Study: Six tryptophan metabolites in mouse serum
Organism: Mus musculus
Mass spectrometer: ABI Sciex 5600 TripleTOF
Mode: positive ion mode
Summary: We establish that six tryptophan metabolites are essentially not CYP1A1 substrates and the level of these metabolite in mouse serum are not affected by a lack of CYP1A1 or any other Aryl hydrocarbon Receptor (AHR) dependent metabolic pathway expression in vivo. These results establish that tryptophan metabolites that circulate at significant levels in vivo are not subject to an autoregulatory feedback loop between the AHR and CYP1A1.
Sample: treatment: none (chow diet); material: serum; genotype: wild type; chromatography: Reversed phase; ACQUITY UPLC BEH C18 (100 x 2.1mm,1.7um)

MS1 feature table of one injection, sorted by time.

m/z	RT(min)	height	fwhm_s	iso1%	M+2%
705.9818	16.19	8.6e2	36	-	-
610.9235	16.19	8.6e2	23	-	-
692.4431	16.19	7.3e2	16	-	-
845.5322	16.19	7.2e2	18	-	-
879.5474	16.19	7.2e2	10	-	-
431.2479	16.19	7.0e2	39	-	-
700.5660	16.23	6.9e2	16	-	-
634.4120	16.23	6.0e2	49	-	-
98.9606	16.23	4.4e2	54	-	-
184.0724	16.23	3.9e2	21	-	-
691.5613	16.27	2.3e3	34	-	-
819.5648	16.27	8.9e2	13	-	-
720.4861	16.27	5.8e2	28	-	-
509.2784	16.32	2.4e3	18	37	-
431.3849	16.32	2.3e3	28	-	-
896.5448	16.32	1.6e3	13	-	-
725.5520	16.32	1.1e3	23	-	-
577.5167	16.32	9.7e2	49	-	-
755.5799	16.32	9.2e2	21	-	-
855.5598	16.32	7.8e2	18	-	-
662.4329	16.32	6.7e2	34	-	-
898.5746	16.32	6.3e2	18	-	-
491.3712	16.32	5.8e2	23	-	-
892.5844	16.32	5.7e2	26	-	-
822.6017	16.32	5.3e2	21	-	-
768.5484	16.36	2.6e3	18	-	-
814.8056	16.36	2.6e3	16	-	-
734.5945	16.36	2.1e3	16	-	-
509.3788	16.36	1.8e3	13	-	-
553.4010	16.36	1.8e3	18	-	-
816.5775	16.36	1.6e3	10	-	-
857.5791	16.36	1.6e3	28	-	-
797.5311	16.36	1.5e3	21	-	-
803.5953	16.36	1.4e3	16	-	-
866.5768	16.36	1.3e3	23	-	-
367.3342	16.36	1.3e3	18	-	-
801.5385	16.36	1.3e3	16	-	-
706.4833	16.36	1.3e3	23	-	-
850.5801	16.36	9.7e2	21	-	-
683.9704	16.36	8.7e2	36	-	-
403.3149	16.36	8.5e2	28	-	-
786.5085	16.36	8.1e2	21	-	-
397.7538	16.36	7.9e2	21	-	-
630.4088	16.36	7.2e2	34	-	-
862.5402	16.36	7.1e2	16	-	-
518.3267	16.36	6.9e2	18	-	-
467.3712	16.36	6.9e2	23	-	-
756.4970	16.36	6.9e2	18	-	-
353.1555	16.36	5.4e2	21	-	-
744.4861	16.40	9.7e2	26	-	-
796.5351	16.40	9.7e2	23	-	-
750.5112	16.40	7.0e2	16	-	-
777.5830	16.40	6.1e2	34	-	-
532.3561	16.45	2.9e3	18	29	-
664.4280	16.45	1.1e3	16	-	-
591.3863	16.45	7.5e2	36	-	-
761.5888	16.45	5.9e2	39	-	-
124.0862	16.45	5.0e2	36	-	-
801.0370	16.53	9.1e2	21	-	-
813.6173	16.53	6.4e2	26	-	-
801.5859	16.58	1.2e3	54	64	-
739.5053	16.58	9.5e2	57	-	-
675.4450	16.58	9.0e2	34	-	-
610.3857	16.58	7.8e2	16	-	-
773.5856	16.58	7.2e2	31	-	-
540.3911	16.58	6.7e2	16	-	-
609.3901	16.62	1.5e3	10	-	-
608.3888	16.62	1.3e3	13	-	-
576.4019	16.66	2.5e3	10	-	-
834.5831	16.66	1.0e3	26	-	-
880.5608	16.66	5.2e2	23	-	-
896.5493	16.71	1.1e3	26	-	-
686.4433	16.71	1.1e3	44	-	-
841.5543	16.71	7.7e2	13	-	-
937.5475	16.71	7.5e2	13	-	-
229.2154	16.75	2.8e3	10	-	-
788.5429	16.75	2.2e3	13	-	-
823.5584	16.75	2.1e3	88	83	-
721.5834	16.75	1.8e3	18	-	-
776.5168	16.75	1.6e3	13	47	-
365.1878	16.75	1.3e3	10	-	-
704.4483	16.75	1.3e3	41	-	-
729.5859	16.75	1.3e3	28	-	-
467.3720	16.75	1.2e3	34	-	-
873.5727	16.75	9.4e2	18	-	-
483.3659	16.75	9.0e2	23	-	-
731.6018	16.75	8.0e2	16	-	-
575.4079	16.75	7.4e2	16	-	-
740.5065	16.75	6.2e2	18	-	-
213.1084	16.75	5.0e2	41	-	-
438.3788	16.79	2.1e3	16	-	-
482.4025	16.79	1.4e3	23	-	-
785.5754	16.79	1.3e3	65	-	-
469.3635	16.79	1.3e3	54	-	-
814.5622	16.79	1.2e3	47	76	-
678.4586	16.79	1.2e3	23	-	-
731.5395	16.79	1.2e3	57	-	-
722.5509	16.79	1.1e3	62	-	-
309.1301	16.79	1.1e3	44	-	-
708.4692	16.79	1.0e3	31	-	-
